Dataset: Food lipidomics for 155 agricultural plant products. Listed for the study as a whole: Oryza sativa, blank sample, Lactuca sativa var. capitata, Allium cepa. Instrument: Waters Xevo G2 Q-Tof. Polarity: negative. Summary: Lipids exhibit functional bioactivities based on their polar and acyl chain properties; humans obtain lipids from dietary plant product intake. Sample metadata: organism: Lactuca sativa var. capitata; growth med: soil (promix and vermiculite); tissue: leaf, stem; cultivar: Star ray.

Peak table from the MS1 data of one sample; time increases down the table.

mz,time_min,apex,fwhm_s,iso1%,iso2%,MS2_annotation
178.843,0.92,9.9e2,4,-,-,
297.154,1.02,1.0e3,6,-,-,
176.843,1.03,9.3e2,13,-,-,
176.845,1.06,7.1e2,4,-,-,
176.842,1.13,1.1e3,2,-,-,
176.841,1.18,8.2e2,3,-,-,
187.861,1.18,7.1e2,4,-,-,
721.368,1.24,9.4e2,3,-,-,
311.168,1.28,2.9e3,6,-,-,
160.841,1.37,7.2e2,6,-,-,
180.838,1.39,7.7e2,9,-,-,
178.843,1.39,9.7e2,4,-,-,
187.860,1.41,7.4e2,4,-,-,
176.843,1.46,9.9e2,8,-,-,
178.842,1.48,1.3e3,8,-,-,
560.312,1.49,1.1e3,6,29,-,
560.317,1.51,1.5e3,3,-,-,
549.283,1.51,1.0e3,7,-,-,
325.184,1.52,3.7e3,5,28,-,
178.842,1.53,1.6e3,5,-,-,
326.186,1.54,1.0e3,2,-,-,
513.313,1.56,1.0e3,2,-,-,
513.304,1.58,1.7e3,8,30,-,
549.286,1.59,1.3e3,3,31,-,
559.312,1.60,4.2e3,10,-,-,
551.284,1.61,7.2e2,3,-,-,
176.843,1.66,9.9e2,11,-,-,
564.326,1.70,7.3e2,4,-,-,
176.841,1.72,8.8e2,2,-,-,
476.278,1.73,1.0e3,4,-,-,
271.191,1.77,3.2e4,5,18,2,
339.200,1.77,4.0e3,5,16,-,
199.171,1.77,3.0e3,5,12,-,
397.063,1.77,8.6e2,4,-,-,
485.283,1.80,2.2e4,5,33,8,
452.277,1.92,1.4e3,3,20,-,
540.330,1.92,7.7e2,3,-,-,
178.842,1.94,1.3e3,24,-,-,
180.839,2.00,1.0e3,2,-,-,
176.844,2.02,9.1e2,20,-,-,
286.211,2.03,1.0e3,3,-,-,
285.207,2.04,5.5e3,4,-,-,
160.840,2.05,9.0e2,2,-,-,
197.808,2.09,7.2e2,4,-,-,
176.844,2.11,1.0e3,8,-,-,
180.841,2.11,8.0e2,11,-,-,
493.293,2.15,6.5e3,4,24,-,
494.292,2.15,1.7e3,3,-,-,
610.372,2.17,6.6e3,5,39,12,
109.040,2.21,7.2e2,2,-,-,
660.423,2.28,2.4e3,3,30,-,
299.223,2.31,1.9e3,3,-,-,
770.456,2.33,2.8e3,3,36,14,
753.438,2.34,1.2e3,4,59,-,
197.808,2.35,9.0e2,8,-,-,
676.421,2.36,1.1e3,3,-,-,
277.216,2.37,1.4e3,3,-,-,
658.409,2.38,1.2e3,4,-,-,
607.401,2.39,7.8e2,3,-,-,
782.458,2.41,1.4e3,3,53,-,
645.414,2.42,3.9e3,4,-,-,
635.388,2.42,9.1e2,4,-,-,
646.419,2.44,1.7e3,3,-,-,
636.424,2.47,3.5e3,3,45,-,
746.459,2.50,3.0e3,3,58,20,
176.843,2.50,9.3e2,17,-,-,
652.418,2.53,2.2e3,3,44,-,
755.451,2.55,8.6e2,2,35,-,
750.451,2.56,8.1e2,3,-,-,
635.404,2.57,1.7e3,2,-,-,
634.407,2.58,2.3e3,4,-,-,
872.536,2.59,1.2e3,2,-,-,
796.473,2.59,7.1e2,3,-,-,
784.474,2.63,4.4e3,4,54,16,
195.809,2.65,8.9e2,2,-,-,
197.807,2.67,7.4e2,5,-,-,
279.232,2.67,3.1e3,3,25,-,
645.413,2.68,1.1e3,4,-,-,
967.562,2.70,1.9e3,4,56,-,
1013.564,2.70,8.8e2,4,-,-,
997.572,2.70,1.1e3,4,74,-,
1003.538,2.70,9.4e2,4,-,-,
731.447,2.71,9.4e2,3,34,-,
180.839,2.71,8.3e2,5,-,-,
671.456,2.76,9.5e2,3,-,-,
848.522,2.77,7.7e2,2,38,-,
798.483,2.78,1.3e3,3,-,-,
799.501,2.78,9.9e2,4,-,-,
760.475,2.78,6.1e3,4,-,-,C39H71NO11P-
798.496,2.78,1.2e3,4,-,-,
761.479,2.80,2.5e3,3,-,-,
178.842,2.80,1.8e3,17,-,-,
109.041,2.82,8.3e2,7,-,-,
195.812,2.86,9.6e2,16,-,-,
180.841,2.87,8.0e2,7,-,-,
197.808,2.87,1.3e3,20,-,-,
176.844,2.88,1.3e3,2,-,-,
997.571,2.88,9.4e2,2,-,-,
255.233,2.89,2.1e3,3,-,-,
857.535,2.89,1.9e3,4,31,-,
